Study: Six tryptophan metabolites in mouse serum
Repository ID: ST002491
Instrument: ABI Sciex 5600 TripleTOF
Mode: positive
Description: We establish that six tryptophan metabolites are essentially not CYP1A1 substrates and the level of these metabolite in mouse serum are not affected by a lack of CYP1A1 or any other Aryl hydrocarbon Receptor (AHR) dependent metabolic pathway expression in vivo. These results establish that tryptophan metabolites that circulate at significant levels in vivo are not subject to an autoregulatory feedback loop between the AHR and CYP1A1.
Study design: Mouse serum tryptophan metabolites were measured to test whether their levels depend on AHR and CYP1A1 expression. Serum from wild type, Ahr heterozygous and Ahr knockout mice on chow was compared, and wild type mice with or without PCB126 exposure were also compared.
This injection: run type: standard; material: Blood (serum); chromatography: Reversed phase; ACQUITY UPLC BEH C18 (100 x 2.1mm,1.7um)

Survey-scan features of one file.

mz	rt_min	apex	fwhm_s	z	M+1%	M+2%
827.5391	13.58	1.9e3	21	-	-	-
392.2321	13.58	1.7e3	36	-	-	-
781.0626	13.58	1.6e3	31	-	-	-
756.1652	13.62	3.7e3	19	-	-	-
934.5290	13.62	3.1e3	45	-	-	-
419.7502	13.62	3.0e3	112	-	-	-
803.5408	13.62	1.9e3	26	-	-	-
770.0601	13.62	1.8e3	21	-	-	-
821.5990	13.62	1.8e3	19	-	-	-
904.5509	13.62	1.8e3	24	-	-	-
745.5596	13.66	5.5e3	67	-	-	-
802.5899	13.66	2.1e3	38	-	-	-
841.5684	13.66	1.9e3	29	-	-	-
408.2511	13.66	1.8e3	69	-	-	-
361.1681	13.66	1.7e3	119	-	-	-
790.5578	13.70	1.8e4	57	-	-	-
410.7629	13.70	3.4e3	131	-	-	-
849.5561	13.70	3.1e3	33	-	-	-
676.4195	13.70	2.3e3	17	-	-	-
852.6084	13.70	1.8e3	14	-	-	-
811.5366	13.70	1.6e3	81	2	89	-
811.5975	13.74	2.9e3	76	-	-	-
838.5479	13.74	2.5e3	29	-	-	-
872.5412	13.74	2.5e3	38	1	83	-
788.5939	13.74	2.2e3	7	-	-	-
780.0716	13.74	1.8e3	52	-	-	-
780.4319	13.74	1.8e3	33	-	-	-
750.5433	13.78	5.1e3	107	-	-	-
799.5330	13.78	2.6e3	24	-	-	-
594.3771	13.78	2.1e3	26	1	37	-
876.6019	13.78	2.1e3	29	1	55	-
704.4096	13.78	2.1e3	26	-	-	-
860.4921	13.78	1.7e3	29	-	-	-
782.5705	13.82	3.6e5	83	1	60	-
369.3525	13.82	4.6e4	171	1	31	-
804.5528	13.82	3.9e4	126	1	50	-
791.5622	13.82	8.1e3	50	-	-	-
746.5696	13.82	6.4e3	109	-	-	-
812.5428	13.82	4.6e3	55	-	-	-
398.2265	13.82	3.2e3	10	-	-	-
802.5439	13.82	2.3e3	17	-	-	-
788.5516	13.82	1.9e3	116	-	-	-
402.7736	13.82	1.7e3	124	-	-	-
773.5467	13.82	1.6e3	24	-	-	-
770.5707	13.86	6.0e3	135	-	-	-
840.5715	13.86	2.4e3	59	-	-	-
823.5522	13.86	2.2e3	26	-	-	-
850.5871	13.90	3.9e3	52	1	51	-
768.5775	13.90	3.6e3	24	-	-	-
906.5735	13.90	2.2e3	69	-	-	-
859.6116	13.90	2.0e3	21	-	-	-
794.5716	13.94	5.0e3	131	-	-	-
966.5238	13.94	1.8e3	43	-	-	-
800.5360	13.94	1.8e3	50	-	-	-
124.9640	13.94	1.8e3	230	-	-	-
935.5341	13.94	1.7e3	57	-	-	-
717.5277	13.94	1.6e3	93	-	-	-
636.3887	13.98	6.0e3	10	1	50	24
874.5774	13.98	3.1e3	105	-	-	-
876.5908	13.98	2.1e3	29	-	-	-
654.4343	13.98	1.7e3	17	-	-	-
744.5552	14.02	1.2e4	88	-	-	-
748.5286	14.02	6.7e3	95	1	56	-
773.5563	14.02	2.2e3	40	-	-	-
864.5539	14.02	1.8e3	33	-	-	-
757.5587	14.06	4.6e4	74	-	-	-
580.3617	14.06	6.5e3	10	1	28	-
789.5598	14.06	1.9e3	10	-	-	-
776.5782	14.10	2.2e3	29	-	-	-
924.5215	14.10	2.0e3	17	-	-	-
411.2645	14.10	1.8e3	133	-	-	-
820.4570	14.10	1.6e3	14	-	-	-
822.5507	14.14	3.8e3	10	-	-	-
796.5800	14.14	3.2e3	64	-	-	-
795.5740	14.14	3.1e3	100	-	-	-
751.5472	14.14	2.6e3	109	1	56	-
704.4175	14.14	2.3e3	12	1	39	-
962.5606	14.14	2.0e3	24	-	-	-
650.4032	14.18	3.5e3	19	1	33	-
934.5290	14.18	3.1e3	26	-	-	-
624.3862	14.18	2.6e3	17	1	41	-
878.5433	14.18	2.4e3	33	-	-	-
780.0927	14.18	1.6e3	19	-	-	-
756.5550	14.22	8.6e4	71	-	-	-
778.5372	14.22	1.7e4	67	-	-	-
365.1364	14.22	3.9e3	12	-	-	-
858.6000	14.22	3.1e3	52	1	65	-
866.5278	14.22	1.7e3	43	-	-	-
355.2248	14.26	7.5e3	10	-	-	-
846.5458	14.26	3.2e3	45	1	44	-
742.5745	14.26	1.7e3	12	1	60	-
676.4192	14.30	5.5e3	14	-	-	-
698.4016	14.30	2.3e3	10	-	-	-
594.3778	14.30	2.1e3	17	1	46	-
836.6038	14.30	1.7e3	74	-	-	-
793.5897	14.34	4.6e3	48	-	-	-
822.5606	14.34	3.4e3	12	-	-	-
624.3908	14.34	1.9e3	7	-	-	-
335.1263	14.38	1.8e4	10	1	21	-
313.1447	14.38	9.9e3	10	-	-	-
779.5409	14.38	7.8e3	69	-	-	-
606.3779	14.38	3.4e3	10	1	33	-
824.5808	14.38	2.3e3	21	-	-	-
662.4393	14.38	2.0e3	10	-	-	-
878.5351	14.38	1.9e3	17	-	-	-
476.3124	14.38	1.8e3	74	-	-	-
421.2331	14.41	2.5e4	7	1	20	-
399.2516	14.45	6.1e4	7	1	21	-
767.5766	14.45	3.9e3	147	-	-	-
716.5233	14.45	2.9e3	119	-	-	-
420.2526	14.45	1.8e3	76	-	-	-
862.5069	14.49	2.0e3	71	-	-	-
678.4347	14.53	2.0e3	95	1	45	-
744.4449	14.53	1.7e3	57	-	-	-
898.5704	14.53	1.7e3	95	-	-	-
504.3454	14.61	2.2e3	162	1	46	-
469.1870	14.65	3.7e3	7	-	-	-
650.4381	14.65	1.7e3	14	-	-	-
803.5462	14.65	1.6e3	97	-	-	-
491.1695	14.65	1.6e3	7	-	-	-
371.1032	14.69	3.4e3	10	-	-	-
855.5705	14.69	2.8e3	62	-	-	-
366.3737	14.69	2.0e3	48	-	-	-
732.4448	14.69	1.7e3	38	-	-	-
766.5375	14.73	2.3e3	36	-	-	-
866.5782	14.73	2.1e3	52	1	60	-
888.5561	14.73	1.6e3	52	-	-	-
281.0517	14.77	2.3e3	7	-	-	-
742.5701	14.85	3.0e3	45	-	-	-
716.4502	14.93	1.8e3	19	1	54	-
524.3719	14.97	3.1e3	52	1	37	-
902.5393	15.01	2.5e3	40	1	68	-
664.4204	15.01	1.9e3	83	-	-	-
742.5386	15.01	1.8e3	29	-	-	-
824.5708	15.17	2.9e3	59	1	52	-
856.5813	15.21	2.7e3	105	-	-	-
772.5841	15.25	9.7e3	138	-	-	-
731.6066	15.25	2.3e3	116	-	-	-
870.5462	15.25	2.2e3	81	-	-	-
766.5384	15.25	2.2e3	31	-	-	-
878.5443	15.25	2.2e3	50	-	-	-
284.2956	15.29	3.2e3	17	-	-	-
888.5226	15.29	1.8e3	12	-	-	-
830.5644	15.33	1.6e4	176	1	51	-
840.5738	15.33	4.2e3	147	-	-	-
876.5928	15.33	2.2e3	14	-	-	-
608.3924	15.33	1.9e3	93	-	-	-
772.5504	15.40	3.2e3	24	-	-	-
743.5725	15.40	2.2e3	59	-	-	-
716.5609	15.44	2.4e3	52	-	-	-
650.4396	15.48	2.4e3	12	-	-	-
412.2732	15.48	2.1e3	62	-	-	-
847.5454	15.48	1.8e3	19	-	-	-
740.5250	15.52	3.7e3	74	-	-	-
776.5733	15.52	2.9e3	112	-	-	-
798.5723	15.52	2.1e3	26	-	-	-
765.5653	15.56	2.4e3	36	-	-	-
506.3602	15.60	1.6e3	102	-	-	-
793.5721	15.64	6.4e3	71	-	-	-
742.5414	15.64	3.3e3	48	1	56	-
850.5860	15.64	3.0e3	50	-	-	-
908.5034	15.68	2.1e3	19	-	-	-
864.5619	15.68	2.0e3	24	-	-	-
838.5574	15.68	1.7e3	90	-	-	-
795.5792	15.72	3.9e3	14	-	-	-
928.4783	15.72	2.4e3	14	-	-	-
704.4511	15.72	2.0e3	100	-	-	-
887.5239	15.72	1.6e3	17	1	76	-
822.5530	15.76	7.3e3	71	-	-	-
766.5741	15.76	6.9e3	164	-	-	-
896.5466	15.76	3.1e3	43	1	67	-
807.0568	15.76	2.6e3	48	-	-	-
743.5653	15.76	2.3e3	14	-	-	-
890.5293	15.76	2.2e3	17	-	-	-
856.5729	15.76	2.0e3	17	-	-	-
817.5609	15.80	4.4e3	62	-	-	-
816.5713	15.80	3.2e3	52	-	-	-
825.5507	15.80	3.1e3	31	-	-	-
820.5380	15.80	1.8e3	21	-	-	-
869.0226	15.80	1.6e3	40	-	-	-
424.3636	15.84	2.7e3	17	-	-	-
622.4091	15.84	2.1e3	64	-	-	-
845.5345	15.84	2.1e3	14	-	-	-
720.5523	15.84	2.0e3	36	-	-	-
632.2798	15.84	1.9e3	81	1	38	-
842.5672	15.84	1.7e3	33	-	-	-
839.5556	15.84	1.6e3	24	-	-	-
429.3222	15.88	3.3e3	14	-	-	-
385.2937	15.88	2.7e3	17	-	-	-
421.2527	15.88	2.2e3	36	-	-	-
810.5069	15.88	2.0e3	21	-	-	-
380.3372	15.88	1.9e3	12	-	-	-
890.5492	15.88	1.9e3	14	-	-	-
888.5120	15.88	1.8e3	24	-	-	-
777.5801	15.88	1.7e3	33	-	-	-
787.5949	15.92	5.1e3	48	1	36	-
746.5628	15.92	3.5e3	17	-	-	-
780.0832	15.92	2.5e3	21	-	-	-
812.6115	15.92	2.4e3	19	-	-	-
825.0392	15.92	2.2e3	36	-	-	-
423.2640	15.96	5.8e3	95	2	54	-
818.0595	15.96	5.2e3	62	1	67	-
823.5351	15.96	3.4e3	33	-	-	-
802.5951	15.96	2.6e3	40	-	-	-
771.5743	15.96	2.4e3	21	-	-	-
795.6050	15.96	2.2e3	36	-	-	-
806.0010	15.96	2.0e3	31	-	-	-
808.0731	15.96	1.8e3	24	-	-	-
841.5824	15.96	1.7e3	29	1	72	-
806.6678	15.96	1.7e3	14	-	-	-
800.5799	16.00	4.3e3	36	-	-	-
836.5368	16.00	3.5e3	81	1	50	-
847.5392	16.00	2.8e3	12	-	-	-
411.7702	16.00	2.2e3	178	-	-	-
726.5589	16.00	2.1e3	24	-	-	-
773.5885	16.04	4.7e3	140	-	-	-
846.5472	16.04	3.7e3	67	-	-	-
824.5418	16.04	3.0e3	29	-	-	-
886.5083	16.04	2.6e3	67	-	-	-
402.7719	16.04	2.0e3	14	-	-	-
835.6025	16.08	5.0e3	10	-	-	-
814.5536	16.08	4.4e3	17	-	-	-
824.5254	16.08	3.0e3	24	-	-	-
826.5432	16.08	2.7e3	71	-	-	-
430.7495	16.08	2.7e3	40	-	-	-
433.2467	16.08	2.5e3	14	2	55	-
799.5558	16.08	2.4e3	12	-	-	-
849.5689	16.08	2.4e3	31	-	-	-
851.5948	16.08	1.9e3	29	-	-	-
835.5353	16.12	4.7e3	50	-	-	-
823.5498	16.12	3.9e3	21	-	-	-
764.5595	16.12	3.8e3	69	-	-	-
740.5199	16.12	3.4e3	21	-	-	-
805.0400	16.12	3.0e3	36	-	-	-
829.5559	16.16	3.2e4	116	-	-	-
908.4942	16.16	3.5e3	19	1	48	-
725.5613	16.16	3.2e3	50	-	-	-
868.5332	16.16	3.1e3	43	1	43	-
796.5617	16.16	2.7e3	10	-	-	-
774.5493	16.16	2.5e3	21	-	-	-
787.6008	16.20	5.5e3	29	-	-	-
705.5812	16.20	4.4e3	43	1	40	-
802.5890	16.20	2.7e3	14	1	79	-
502.3297	16.20	2.6e3	48	-	-	-
424.2690	16.20	2.4e3	48	-	-	-
632.2799	16.20	2.4e3	31	-	-	-
343.2863	16.24	7.8e3	50	2	54	-
775.5668	16.24	3.6e3	38	-	-	-
720.5603	16.24	3.5e3	14	-	-	-
795.6151	16.24	3.4e3	21	-	-	-
829.0612	16.24	3.3e3	24	-	-	-
807.0679	16.24	3.3e3	24	-	-	-
420.7537	16.24	2.5e3	209	-	-	-
422.7624	16.28	9.3e3	105	-	-	-
848.5647	16.28	7.4e3	12	-	-	-
834.5319	16.28	6.4e3	29	2	59	-
824.5708	16.28	6.2e3	36	-	-	-
431.7488	16.28	6.2e3	114	2	79	-
746.5982	16.28	3.4e3	45	-	-	-
807.6443	16.28	2.5e3	24	-	-	-
387.1622	16.28	2.4e3	31	-	-	-
815.5632	16.28	2.3e3	45	-	-	-
789.5498	16.28	2.3e3	17	-	-	-
716.4483	16.28	2.3e3	26	1	41	-
807.5741	16.32	9.8e5	64	1	40	6
703.5753	16.32	3.7e4	43	1	43	-
825.5445	16.32	4.6e3	17	-	-	-
792.5525	16.32	4.0e3	17	-	-	-
844.5330	16.32	3.6e3	74	-	-	-
812.6021	16.32	3.0e3	17	-	-	-
826.0572	16.32	2.7e3	12	-	-	-
827.5514	16.32	2.6e3	17	-	-	-
769.5553	16.32	2.5e3	40	-	-	-
337.1641	16.32	2.4e3	12	-	-	-
767.5433	16.32	2.3e3	21	-	-	-
734.5660	16.32	2.2e3	12	-	-	-
480.3326	16.32	1.9e3	67	-	-	-
622.4058	16.32	1.8e3	14	-	-	-
822.5585	16.36	7.0e3	17	1	59	-
796.5881	16.36	6.1e3	26	-	-	-
415.2742	16.36	3.9e3	57	2	52	-
746.5866	16.36	3.1e3	19	-	-	-
744.4800	16.36	2.5e3	24	-	-	-
897.5358	16.36	2.5e3	26	-	-	-
809.5239	16.36	2.5e3	38	-	-	-
838.5479	16.36	2.4e3	24	-	-	-
894.6044	16.36	2.2e3	17	-	-	-
896.5296	16.36	2.1e3	19	-	-	-
887.5220	16.36	1.9e3	17	-	-	-
768.5905	16.39	1.5e4	105	1	43	15
414.7743	16.39	4.2e3	86	-	-	-
810.5230	16.39	3.9e3	17	-	-	-
807.2815	16.39	3.1e3	12	-	-	-
725.5536	16.39	2.9e3	62	-	-	-
408.7445	16.39	1.8e3	12	-	-	-
804.0141	16.43	7.9e3	10	-	-	-
432.7496	16.43	5.0e3	95	-	-	-
805.0026	16.43	4.0e3	62	-	-	-
836.0297	16.43	3.8e3	31	-	-	-
849.5599	16.43	3.4e3	17	-	-	-
754.5418	16.43	2.8e3	67	-	-	-
928.4817	16.43	2.6e3	26	-	-	-
678.4690	16.43	2.0e3	21	-	-	-
786.5224	16.43	1.6e3	19	-	-	-
744.5906	16.47	1.1e4	126	-	-	-
793.5925	16.47	1.0e4	26	1	51	-
822.5717	16.47	6.8e3	52	1	61	-
742.5725	16.47	6.5e3	10	-	-	-
706.5388	16.47	5.7e3	86	-	-	-
766.5376	16.47	2.9e3	26	-	-	-
824.5397	16.47	2.7e3	21	-	-	-
399.2619	16.47	2.6e3	45	-	-	-
841.5472	16.47	2.1e3	14	-	-	-
834.0376	16.47	1.8e3	12	-	-	-
720.5497	16.47	1.6e3	10	-	-	-
883.5938	16.47	1.6e3	10	-	-	-
824.5546	16.51	4.2e3	21	-	-	-
806.0518	16.51	3.5e3	17	-	-	-
874.5615	16.51	2.9e3	29	-	-	-
857.5334	16.51	2.9e3	19	-	-	-
872.5629	16.51	2.0e3	10	-	-	-
794.5707	16.55	4.6e3	19	1	46	-
842.5736	16.55	4.2e3	10	-	-	-
793.5564	16.55	4.2e3	21	-	-	-
758.6385	16.55	2.5e3	19	-	-	-
783.6437	16.55	2.4e3	14	-	-	-
591.3883	16.55	2.0e3	36	-	-	-
790.5625	16.59	2.3e4	33	1	46	-
813.5465	16.59	3.1e3	135	-	-	-
886.5122	16.59	2.4e3	26	-	-	-
371.2625	16.59	2.2e3	33	-	-	-
122.0961	16.59	2.2e3	340	-	-	-
650.4430	16.59	2.1e3	50	-	-	-
421.7581	16.59	2.1e3	14	-	-	-
337.1697	16.59	1.9e3	19	-	-	-
806.5708	16.63	1.0e6	95	-	-	-
785.5893	16.63	1.0e5	214	-	-	-
792.5873	16.63	1.5e4	78	-	-	-
818.5901	16.63	1.2e4	214	-	-	-
820.5875	16.63	1.1e4	133	-	-	-
745.5953	16.63	6.3e3	59	-	-	-
822.5572	16.63	5.1e3	21	-	-	-
826.5466	16.63	4.1e3	55	1	30	-
835.0277	16.63	3.5e3	62	-	-	-
807.0659	16.63	3.4e3	40	-	-	-
823.0367	16.63	2.9e3	17	2	78	-
806.0041	16.63	2.7e3	19	-	-	-
801.5737	16.63	2.4e3	31	-	-	-
756.1419	16.63	2.1e3	19	-	-	-
810.5951	16.67	1.9e4	314	-	-	-
778.5390	16.67	4.2e3	17	-	-	-
772.5524	16.67	4.2e3	19	-	-	-
385.1686	16.67	4.1e3	95	1	28	-
762.5873	16.67	4.0e3	17	-	-	-
844.5235	16.67	3.8e3	17	1	56	-
783.6286	16.67	3.6e3	14	-	-	-
804.0402	16.67	3.3e3	21	-	-	-
805.0579	16.67	3.2e3	29	-	-	-
707.5406	16.67	3.2e3	57	-	-	-
840.5764	16.67	2.8e3	31	-	-	-
856.5793	16.67	2.6e3	31	-	-	-
795.5622	16.67	1.6e3	17	-	-	-
580.3613	16.67	1.6e3	29	-	-	-
828.5524	16.71	6.3e4	112	-	-	-
812.5410	16.71	5.2e3	45	-	-	-
719.5698	16.71	4.1e3	26	-	-	-
814.5481	16.71	4.0e3	12	2	55	-
849.5437	16.71	3.7e3	19	-	-	-
908.4941	16.71	2.7e3	33	-	-	-
741.5250	16.71	2.7e3	17	-	-	-
423.7615	16.71	2.6e3	19	-	-	-
872.5399	16.71	2.6e3	21	-	-	-
802.5982	16.71	2.4e3	33	-	-	-
855.5722	16.71	2.0e3	48	-	-	-
882.5762	16.71	1.9e3	17	-	-	-
807.5050	16.71	1.8e3	26	-	-	-
747.5739	16.71	1.7e3	29	-	-	-
834.5959	16.75	1.0e4	273	1	30	-
816.5783	16.75	4.6e3	52	-	-	-
825.5545	16.75	4.6e3	12	1	78	27
770.5626	16.75	3.4e3	21	-	-	-
848.5446	16.75	2.9e3	12	-	-	-
768.5497	16.75	2.0e3	26	-	-	-
403.7824	16.75	1.9e3	59	-	-	-
845.5185	16.75	1.9e3	10	-	-	-
819.5932	16.79	6.4e3	219	-	-	-
810.5335	16.79	3.6e3	36	-	-	-
812.6093	16.79	2.3e3	21	-	-	-
852.5943	16.79	2.2e3	17	-	-	-
583.3502	16.79	2.2e3	17	-	-	-
770.0624	16.79	2.0e3	19	-	-	-
420.7591	16.79	1.9e3	12	-	-	-
843.5284	16.79	1.8e3	21	-	-	-
880.5559	16.79	1.7e3	14	-	-	-
854.5662	16.83	5.0e3	38	-	-	-
794.0588	16.83	5.0e3	17	-	-	-
812.0355	16.83	2.8e3	17	-	-	-
770.6016	16.83	2.2e3	21	-	-	-
430.7524	16.83	2.0e3	26	-	-	-
746.5979	16.83	1.8e3	17	-	-	-
